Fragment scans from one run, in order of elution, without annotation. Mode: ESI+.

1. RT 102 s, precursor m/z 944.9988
Peak | ProductMz | I(rel)
1 | 158.9618 | 100
2 | 631.8722 | 34
3 | 727.7695 | 34
4 | 774.7676 | 81
5 | 812.7584 | 47
6 | 838.8079 | 48
7 | 840.6995 | 52
8 | 857.1501 | 77
9 | 919.4639 | 89
10 | 926.3383 | 44

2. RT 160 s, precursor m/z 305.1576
Peak | ProductMz | I(rel)
1 | 145.0152 | 12
2 | 145.1015 | 14
3 | 151.0882 | 14
4 | 164.9421 | 16
5 | 165.0367 | 9
6 | 180.9047 | 12
7 | 180.9261 | 6
8 | 190.8703 | 12
9 | 194.1535 | 11
10 | 198.9171 | 13
11 | 216.8782 | 6
12 | 216.9163 | 10
13 | 227.8730 | 13
14 | 237.8765 | 13
15 | 237.9686 | 4
16 | 239.0443 | 12
17 | 252.9458 | 12
18 | 254.8803 | 11
19 | 259.9188 | 13
20 | 263.9191 | 10
21 | 274.0074 | 14
22 | 299.9473 | 9
23 | 300.2127 | 4
24 | 305.1554 | 100

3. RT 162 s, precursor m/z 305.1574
Peak | ProductMz | I(rel)
1 | 101.9495 | 18
2 | 114.9192 | 7
3 | 119.0911 | 11
4 | 130.1095 | 7
5 | 133.0201 | 12
6 | 156.8917 | 9
7 | 162.9214 | 10
8 | 179.9397 | 9
9 | 207.0476 | 7
10 | 210.9952 | 8
11 | 228.9528 | 12
12 | 229.1576 | 13
13 | 233.0878 | 7
14 | 237.1066 | 5
15 | 239.1582 | 7
16 | 255.9235 | 7
17 | 262.9274 | 11
18 | 284.8723 | 11
19 | 298.0717 | 8
20 | 305.1571 | 100

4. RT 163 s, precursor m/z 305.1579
Peak | ProductMz | I(rel)
1 | 101.9575 | 6
2 | 102.0499 | 12
3 | 141.0072 | 7
4 | 184.9393 | 6
5 | 194.9583 | 3
6 | 195.0834 | 5
7 | 198.9158 | 10
8 | 202.8450 | 8
9 | 206.9100 | 8
10 | 209.0856 | 9
11 | 220.9030 | 9
12 | 230.9233 | 7
13 | 247.9787 | 8
14 | 259.0657 | 6
15 | 261.1392 | 8
16 | 263.8962 | 6
17 | 299.2064 | 4
18 | 303.1472 | 7
19 | 305.1559 | 100

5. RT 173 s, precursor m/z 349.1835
Peak | ProductMz | I(rel)
1 | 120.0790 | 7
2 | 123.1141 | 6
3 | 136.0716 | 9
4 | 151.0341 | 11
5 | 167.1627 | 8
6 | 197.1568 | 7
7 | 205.0845 | 5
8 | 212.1064 | 6
9 | 214.9126 | 10
10 | 232.9294 | 10
11 | 246.0485 | 9
12 | 248.7719 | 4
13 | 249.0671 | 7
14 | 267.1844 | 9
15 | 269.9991 | 3
16 | 307.1309 | 11
17 | 335.8640 | 10
18 | 347.1693 | 10
19 | 349.1820 | 100

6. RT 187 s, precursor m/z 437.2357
Peak | ProductMz | I(rel)
1 | 179.9664 | 1
2 | 194.1118 | 1
3 | 205.9066 | 1
4 | 232.1378 | 2
5 | 240.0793 | 1
6 | 242.9340 | 1
7 | 295.1959 | 1
8 | 305.1744 | 1
9 | 312.0584 | 1
10 | 320.9879 | 1
11 | 321.8585 | 1
12 | 327.2077 | 1
13 | 338.9903 | 1
14 | 339.0481 | 1
15 | 339.2322 | 1
16 | 350.8396 | 1
17 | 355.2259 | 1
18 | 367.1664 | 1
19 | 368.3380 | 1
20 | 372.8935 | 1
21 | 377.1445 | 1
22 | 385.8790 | 1
23 | 405.1529 | 1
24 | 417.2353 | 1
25 | 418.8263 | 1
26 | 420.1959 | 1
27 | 432.8012 | 1
28 | 437.2346 | 100

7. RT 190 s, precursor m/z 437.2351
Peak | ProductMz | I(rel)
1 | 141.9756 | 19
2 | 233.0848 | 10
3 | 248.8885 | 13
4 | 257.8885 | 14
5 | 273.9216 | 7
6 | 273.9546 | 13
7 | 277.1028 | 13
8 | 279.9226 | 12
9 | 283.9024 | 18
10 | 286.0559 | 12
11 | 286.9284 | 19
12 | 289.1475 | 8
13 | 290.9575 | 16
14 | 315.0044 | 11
15 | 317.1628 | 13
16 | 317.9465 | 13
17 | 321.7764 | 13
18 | 322.8876 | 13
19 | 324.9579 | 17
20 | 325.8447 | 11
21 | 343.0992 | 8
22 | 353.1994 | 9
23 | 366.8765 | 13
24 | 370.8364 | 10
25 | 393.2006 | 11
26 | 396.0907 | 13
27 | 397.8870 | 14
28 | 437.2338 | 100

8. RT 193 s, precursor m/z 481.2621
Peak | ProductMz | I(rel)
1 | 110.0729 | 7
2 | 120.0749 | 8
3 | 136.9182 | 7
4 | 227.1375 | 7
5 | 243.0580 | 5
6 | 252.0318 | 7
7 | 267.9661 | 6
8 | 288.1770 | 3
9 | 290.1467 | 6
10 | 316.9466 | 6
11 | 319.9725 | 6
12 | 323.2238 | 5
13 | 341.2291 | 6
14 | 390.1835 | 6
15 | 390.2228 | 3
16 | 410.3691 | 7
17 | 411.2001 | 5
18 | 412.1288 | 7
19 | 440.8163 | 6
20 | 454.6877 | 11
21 | 461.9391 | 6
22 | 478.1361 | 3
23 | 479.2116 | 9
24 | 481.2619 | 100

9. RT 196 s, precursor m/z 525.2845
Peak | ProductMz | I(rel)
1 | 110.0732 | 10
2 | 116.0703 | 9
3 | 123.0794 | 12
4 | 127.0454 | 9
5 | 158.9555 | 7
6 | 160.9894 | 6
7 | 184.1101 | 11
8 | 222.9377 | 8
9 | 247.0716 | 7
10 | 251.1866 | 8
11 | 267.9018 | 5
12 | 273.8764 | 8
13 | 283.9033 | 9
14 | 291.9131 | 11
15 | 338.1161 | 10
16 | 354.1812 | 9
17 | 366.8624 | 4
18 | 373.7367 | 6
19 | 377.1997 | 4
20 | 379.1348 | 10
21 | 408.8841 | 8
22 | 409.1578 | 6
23 | 432.4754 | 10
24 | 465.7940 | 7
25 | 483.1815 | 7
26 | 501.7655 | 8
27 | 509.2290 | 9
28 | 525.2887 | 100

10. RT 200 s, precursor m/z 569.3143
Peak | ProductMz | I(rel)
1 | 129.0969 | 4
2 | 232.0227 | 8
3 | 300.9133 | 6
4 | 332.1440 | 6
5 | 348.9413 | 7
6 | 373.0359 | 6
7 | 381.9369 | 5
8 | 401.8430 | 8
9 | 406.8614 | 7
10 | 428.3332 | 5
11 | 433.4807 | 7
12 | 438.2381 | 4
13 | 470.2188 | 8
14 | 515.7697 | 7
15 | 556.7520 | 6
16 | 564.4610 | 3
17 | 566.7613 | 4
18 | 569.3126 | 100

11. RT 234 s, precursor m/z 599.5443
Peak | ProductMz | I(rel)
1 | 140.1393 | 17
2 | 205.0027 | 18
3 | 287.0976 | 8
4 | 332.9865 | 16
5 | 345.1194 | 13
6 | 350.8851 | 18
7 | 363.3218 | 19
8 | 364.8408 | 13
9 | 367.9608 | 16
10 | 384.7547 | 10
11 | 402.9175 | 14
12 | 407.8984 | 19
13 | 418.9127 | 15
14 | 425.7880 | 15
15 | 456.8258 | 20
16 | 460.3973 | 14
17 | 466.8336 | 17
18 | 467.1605 | 14
19 | 487.4277 | 11
20 | 488.4362 | 12
21 | 514.8669 | 13
22 | 515.8790 | 13
23 | 516.7789 | 14
24 | 554.9089 | 9
25 | 555.2089 | 11
26 | 570.3176 | 10
27 | 597.2961 | 13
28 | 599.5479 | 100

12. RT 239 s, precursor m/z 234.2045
Peak | ProductMz | I(rel)
1 | 97.1015 | 16
2 | 106.0699 | 18
3 | 113.9698 | 17
4 | 119.0066 | 21
5 | 120.0816 | 17
6 | 123.1064 | 18
7 | 124.1102 | 17
8 | 131.0809 | 18
9 | 136.1115 | 15
10 | 143.0854 | 15
11 | 145.1029 | 18
12 | 149.8921 | 21
13 | 150.1237 | 18
14 | 161.9704 | 21
15 | 163.0245 | 18
16 | 165.0548 | 16
17 | 170.9619 | 19
18 | 187.0024 | 15
19 | 187.1479 | 20
20 | 194.9365 | 16
21 | 210.9435 | 16
22 | 212.9485 | 20
23 | 217.2010 | 19
24 | 225.1981 | 100
25 | 226.2030 | 15
26 | 228.9622 | 18
27 | 230.9601 | 18
28 | 234.2074 | 20

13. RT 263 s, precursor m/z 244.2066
Peak | ProductMz | I(rel)
1 | 97.9820 | 21
2 | 101.9476 | 34
3 | 107.9660 | 19
4 | 117.9560 | 19
5 | 118.9285 | 18
6 | 119.9551 | 5
7 | 133.9699 | 13
8 | 140.9059 | 18
9 | 141.0760 | 19
10 | 144.0750 | 15
11 | 144.9603 | 17
12 | 160.1115 | 17
13 | 172.1139 | 36
14 | 173.1239 | 23
15 | 182.9235 | 15
16 | 186.1298 | 7
17 | 201.0862 | 7
18 | 214.1627 | 12
19 | 220.8709 | 12
20 | 227.1558 | 22
21 | 229.1875 | 16
22 | 236.9170 | 25
23 | 244.2038 | 100

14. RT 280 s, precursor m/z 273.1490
Peak | ProductMz | I(rel)
1 | 107.0839 | 79
2 | 113.9854 | 54
3 | 133.1004 | 35
4 | 145.1018 | 50
5 | 160.0790 | 34
6 | 176.0882 | 39
7 | 181.0814 | 38
8 | 188.1006 | 40
9 | 188.9195 | 56
10 | 192.9412 | 41
11 | 199.0933 | 35
12 | 216.0997 | 41
13 | 216.1202 | 36
14 | 218.1143 | 38
15 | 222.1351 | 36
16 | 231.1429 | 56
17 | 235.1290 | 43
18 | 244.1332 | 100
19 | 253.1340 | 89

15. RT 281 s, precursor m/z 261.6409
Peak | ProductMz | I(rel)
1 | 97.9703 | 91
2 | 107.0851 | 78
3 | 127.0363 | 79
4 | 146.8861 | 99
5 | 150.1263 | 74
6 | 158.0559 | 76
7 | 162.1074 | 88
8 | 169.8839 | 79
9 | 171.0688 | 99
10 | 179.8974 | 81
11 | 184.9860 | 74
12 | 190.0796 | 91
13 | 197.0991 | 90
14 | 215.1178 | 91
15 | 231.1206 | 100
16 | 234.1805 | 76
17 | 235.1439 | 85
18 | 238.9534 | 74
19 | 244.1272 | 88
20 | 253.1364 | 72
21 | 259.0954 | 93

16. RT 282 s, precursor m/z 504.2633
Peak | ProductMz | I(rel)
1 | 179.1055 | 6
2 | 200.9538 | 7
3 | 218.9646 | 6
4 | 266.1488 | 5
5 | 278.9153 | 15
6 | 298.9423 | 5
7 | 317.2415 | 6
8 | 326.8665 | 6
9 | 362.8820 | 7
10 | 373.8635 | 6
11 | 385.0945 | 9
12 | 391.3411 | 6
13 | 397.7490 | 6
14 | 427.2308 | 6
15 | 432.0448 | 10
16 | 444.2294 | 10
17 | 450.2354 | 5
18 | 462.2740 | 8
19 | 468.2366 | 7
20 | 478.1852 | 6
21 | 486.2464 | 16
22 | 488.3132 | 6
23 | 490.3206 | 7
24 | 493.8304 | 6
25 | 497.7388 | 6
26 | 502.2022 | 7
27 | 502.4520 | 5
28 | 504.2622 | 100

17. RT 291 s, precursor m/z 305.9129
Peak | ProductMz | I(rel)
1 | 107.9616 | 87
2 | 167.0753 | 58
3 | 168.9378 | 58
4 | 175.0635 | 62
5 | 176.0048 | 65
6 | 190.9058 | 69
7 | 196.0937 | 83
8 | 202.9556 | 77
9 | 205.1161 | 72
10 | 207.9418 | 100
11 | 219.0934 | 70
12 | 220.1788 | 61
13 | 243.9118 | 80
14 | 247.1269 | 62
15 | 249.1458 | 61
16 | 249.9223 | 90
17 | 253.9119 | 55
18 | 255.1311 | 65
19 | 256.0315 | 35
20 | 258.0928 | 70
21 | 260.0372 | 45
22 | 271.0534 | 54
23 | 273.9379 | 86

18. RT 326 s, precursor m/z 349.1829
Peak | ProductMz | I(rel)
1 | 105.0678 | 18
2 | 117.0714 | 12
3 | 163.1071 | 18
4 | 179.9026 | 14
5 | 184.9236 | 21
6 | 192.1098 | 17
7 | 214.9163 | 13
8 | 233.0700 | 13
9 | 249.1402 | 21
10 | 255.1445 | 16
11 | 285.1382 | 16
12 | 289.1920 | 11
13 | 291.1923 | 12
14 | 300.9723 | 10
15 | 303.1866 | 9
16 | 305.0741 | 21
17 | 347.2225 | 11
18 | 349.1847 | 100

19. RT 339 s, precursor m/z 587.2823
Peak | ProductMz | I(rel)
1 | 134.9992 | 7
2 | 172.0565 | 8
3 | 173.0784 | 31
4 | 220.9359 | 6
5 | 232.9270 | 9
6 | 239.0907 | 8
7 | 244.9827 | 8
8 | 330.8902 | 8
9 | 342.8968 | 9
10 | 354.8661 | 6
11 | 370.9670 | 11
12 | 432.8636 | 6
13 | 434.9696 | 7
14 | 437.1920 | 100
15 | 437.2555 | 5
16 | 438.2006 | 24
17 | 438.2840 | 5
18 | 455.1125 | 6
19 | 464.7713 | 7
20 | 479.1598 | 5
21 | 491.7840 | 9
22 | 494.8296 | 7
23 | 525.2047 | 5
24 | 539.3000 | 5
25 | 579.7746 | 5
26 | 584.1484 | 6
27 | 585.1252 | 7
28 | 585.3371 | 7

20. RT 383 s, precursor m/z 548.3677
Peak | ProductMz | I(rel)
1 | 104.1075 | 73
2 | 105.1100 | 15
3 | 120.9690 | 13
4 | 165.0910 | 15
5 | 184.0806 | 26
6 | 185.0756 | 49
7 | 240.1111 | 13
8 | 242.9939 | 12
9 | 248.0708 | 15
10 | 249.1597 | 13
11 | 262.9252 | 10
12 | 277.9727 | 17
13 | 300.9247 | 12
14 | 313.0097 | 14
15 | 318.2034 | 16
16 | 319.1058 | 16
17 | 330.9239 | 14
18 | 333.2487 | 14
19 | 342.8611 | 11
20 | 362.8675 | 10
21 | 411.8805 | 14
22 | 418.8565 | 16
23 | 461.7871 | 11
24 | 486.2670 | 12
25 | 489.2072 | 10
26 | 489.2971 | 100
27 | 512.3016 | 11
28 | 546.3759 | 14

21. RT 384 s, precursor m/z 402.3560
Peak | ProductMz | I(rel)
1 | 136.1069 | 6
2 | 145.0249 | 11
3 | 149.0162 | 9
4 | 162.9470 | 14
5 | 181.1593 | 16
6 | 197.1266 | 14
7 | 220.9330 | 12
8 | 224.9267 | 12
9 | 283.2609 | 100
10 | 284.2632 | 28
11 | 285.9385 | 10
12 | 286.1842 | 7
13 | 286.3055 | 9
14 | 289.1547 | 8
15 | 343.1624 | 13
16 | 355.8568 | 6
17 | 359.2097 | 7
18 | 402.3541 | 11

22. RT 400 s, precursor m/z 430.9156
Peak | ProductMz | I(rel)
1 | 137.0044 | 16
2 | 178.9933 | 21
3 | 208.9535 | 14
4 | 221.1044 | 11
5 | 226.9493 | 26
6 | 227.9512 | 16
7 | 252.9079 | 17
8 | 262.9178 | 13
9 | 285.1043 | 16
10 | 288.9209 | 16
11 | 312.9240 | 15
12 | 316.9219 | 9
13 | 343.2137 | 11
14 | 344.1767 | 11
15 | 357.1679 | 18
16 | 360.2587 | 5
17 | 365.2049 | 15
18 | 365.2110 | 14
19 | 365.2256 | 22
20 | 365.3269 | 18
21 | 389.9203 | 7
22 | 390.3449 | 20
23 | 392.2542 | 11
24 | 405.1170 | 7
25 | 407.1826 | 8
26 | 409.8495 | 8
27 | 429.2315 | 9
28 | 429.3191 | 100

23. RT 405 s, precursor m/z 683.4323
Peak | ProductMz | I(rel)
1 | 216.9257 | 10
2 | 226.9494 | 14
3 | 263.0670 | 17
4 | 318.8958 | 17
5 | 333.2447 | 18
6 | 349.1244 | 14
7 | 361.2350 | 17
8 | 367.9001 | 10
9 | 391.2666 | 12
10 | 394.8809 | 16
11 | 398.8973 | 16
12 | 408.8432 | 13
13 | 411.1369 | 11
14 | 412.8537 | 10
15 | 413.8694 | 11
16 | 426.1828 | 12
17 | 461.8808 | 9
18 | 498.8188 | 13
19 | 506.2560 | 11
20 | 509.1303 | 16
21 | 511.7337 | 7
22 | 522.8323 | 10
23 | 544.8432 | 14
24 | 555.1814 | 10
25 | 629.0610 | 11
26 | 663.8205 | 7
27 | 681.3845 | 10
28 | 683.4336 | 100

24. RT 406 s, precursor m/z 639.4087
Peak | ProductMz | I(rel)
1 | 159.9633 | 15
2 | 174.0807 | 12
3 | 209.1210 | 19
4 | 294.9301 | 15
5 | 311.2161 | 13
6 | 324.2490 | 12
7 | 340.9104 | 12
8 | 350.8854 | 12
9 | 363.9445 | 11
10 | 365.8796 | 11
11 | 366.8967 | 11
12 | 421.1278 | 12
13 | 436.8778 | 10
14 | 485.3494 | 13
15 | 486.8671 | 12
16 | 502.8895 | 10
17 | 513.2970 | 13
18 | 562.8558 | 13
19 | 564.8359 | 15
20 | 569.2528 | 11
21 | 576.8660 | 13
22 | 577.8607 | 12
23 | 587.8255 | 9
24 | 600.3063 | 10
25 | 600.8184 | 12
26 | 634.1024 | 13
27 | 637.3390 | 12
28 | 639.4077 | 100

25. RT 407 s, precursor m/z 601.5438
Peak | ProductMz | I(rel)
1 | 134.9995 | 7
2 | 222.9495 | 7
3 | 226.9463 | 6
4 | 243.9346 | 7
5 | 250.1468 | 5
6 | 258.9898 | 5
7 | 262.9215 | 17
8 | 288.0293 | 5
9 | 301.1281 | 6
10 | 301.1557 | 5
11 | 313.1572 | 7
12 | 323.1461 | 6
13 | 328.9497 | 7
14 | 330.2215 | 13
15 | 330.9160 | 7
16 | 332.2376 | 100
17 | 333.2352 | 25
18 | 334.2366 | 38
19 | 335.1328 | 7
20 | 335.2385 | 5
21 | 340.8846 | 7
22 | 341.3000 | 5
23 | 403.2295 | 6
24 | 477.8940 | 8
25 | 496.8337 | 8
26 | 555.2656 | 6
27 | 599.3510 | 5
28 | 599.4143 | 8

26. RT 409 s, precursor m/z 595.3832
Peak | ProductMz | I(rel)
1 | 104.1100 | 15
2 | 158.9621 | 8
3 | 236.9299 | 8
4 | 243.9349 | 11
5 | 293.0366 | 10
6 | 319.1841 | 8
7 | 319.2267 | 8
8 | 320.8859 | 8
9 | 321.1711 | 7
10 | 321.9456 | 10
11 | 323.1429 | 9
12 | 330.8986 | 9
13 | 368.8439 | 8
14 | 392.8827 | 8
15 | 396.2231 | 11
16 | 433.2502 | 12
17 | 439.1317 | 12
18 | 442.8680 | 8
19 | 457.2777 | 9
20 | 463.2595 | 10
21 | 507.2824 | 8
22 | 517.3773 | 11
23 | 548.8508 | 7
24 | 585.8640 | 7
25 | 593.3204 | 10
26 | 593.3593 | 10
27 | 593.4998 | 8
28 | 595.3808 | 100

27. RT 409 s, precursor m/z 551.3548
Peak | ProductMz | I(rel)
1 | 104.1135 | 8
2 | 149.0579 | 8
3 | 166.0616 | 8
4 | 184.0742 | 68
5 | 185.0771 | 8
6 | 197.0881 | 7
7 | 226.9526 | 10
8 | 262.9213 | 8
9 | 272.9125 | 7
10 | 277.1404 | 8
11 | 290.9757 | 7
12 | 291.2270 | 6
13 | 292.2399 | 9
14 | 322.2134 | 8
15 | 331.1810 | 7
16 | 340.8557 | 6
17 | 362.2763 | 7
18 | 363.2922 | 8
19 | 387.2815 | 7
20 | 393.3088 | 7
21 | 394.8654 | 9
22 | 399.1998 | 6
23 | 434.8756 | 8
24 | 525.0422 | 8
25 | 531.3176 | 6
26 | 535.3713 | 9
27 | 549.2985 | 6
28 | 551.3558 | 100

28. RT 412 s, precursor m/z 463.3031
Peak | ProductMz | I(rel)
1 | 126.0602 | 12
2 | 140.0405 | 10
3 | 169.0497 | 15
4 | 173.0398 | 13
5 | 179.1082 | 10
6 | 200.9483 | 16
7 | 202.0897 | 8
8 | 215.0858 | 10
9 | 226.9583 | 8
10 | 268.9452 | 10
11 | 278.1283 | 13
12 | 296.1686 | 12
13 | 301.1419 | 6
14 | 319.2583 | 10
15 | 324.8907 | 14
16 | 325.0809 | 10
17 | 332.2173 | 11
18 | 334.8269 | 15
19 | 337.1653 | 16
20 | 338.1490 | 4
21 | 340.1024 | 10
22 | 340.8773 | 7
23 | 365.1490 | 9
24 | 365.1795 | 10
25 | 377.1958 | 20
26 | 461.3419 | 8
27 | 463.3040 | 100

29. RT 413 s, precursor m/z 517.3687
Peak | ProductMz | I(rel)
1 | 97.0779 | 28
2 | 157.8106 | 22
3 | 158.9666 | 29
4 | 173.0840 | 32
5 | 184.0720 | 42
6 | 186.0782 | 22
7 | 192.1015 | 21
8 | 225.0759 | 39
9 | 226.9039 | 20
10 | 230.9026 | 28
11 | 262.9084 | 33
12 | 315.8885 | 23
13 | 336.8907 | 27
14 | 342.2929 | 27
15 | 345.1672 | 20
16 | 365.2055 | 31
17 | 385.2152 | 28
18 | 419.8579 | 20
19 | 425.1965 | 32
20 | 427.2879 | 22
21 | 436.2533 | 23
22 | 446.3960 | 21
23 | 459.3027 | 32
24 | 473.3402 | 28
25 | 491.2857 | 29
26 | 492.3626 | 22
27 | 513.3052 | 19
28 | 517.3676 | 100

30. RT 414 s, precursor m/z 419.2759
Peak | ProductMz | I(rel)
1 | 113.0030 | 23
2 | 127.0341 | 13
3 | 146.9776 | 8
4 | 154.0555 | 7
5 | 161.1280 | 13
6 | 184.0774 | 8
7 | 199.0903 | 14
8 | 221.0476 | 12
9 | 234.1254 | 6
10 | 248.1579 | 10
11 | 285.1852 | 9
12 | 293.1326 | 12
13 | 299.1106 | 14
14 | 301.2036 | 9
15 | 321.1488 | 10
16 | 349.1795 | 11
17 | 355.1176 | 11
18 | 358.2560 | 7
19 | 400.2730 | 9
20 | 403.2568 | 16
21 | 419.2747 | 100

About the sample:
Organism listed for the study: Scleractinia
MS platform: maXis
Preparation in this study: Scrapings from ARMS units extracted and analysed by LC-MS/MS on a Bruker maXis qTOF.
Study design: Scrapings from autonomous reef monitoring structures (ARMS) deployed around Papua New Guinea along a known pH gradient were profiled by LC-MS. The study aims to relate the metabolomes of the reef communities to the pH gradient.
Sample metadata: method: maXis qTOF LC-MS; setting: coral reef with pH gradient, Papua New Guinea; material: ARMS unit scrapings
Dataset: Papua New Guinea pH gradient ARMS
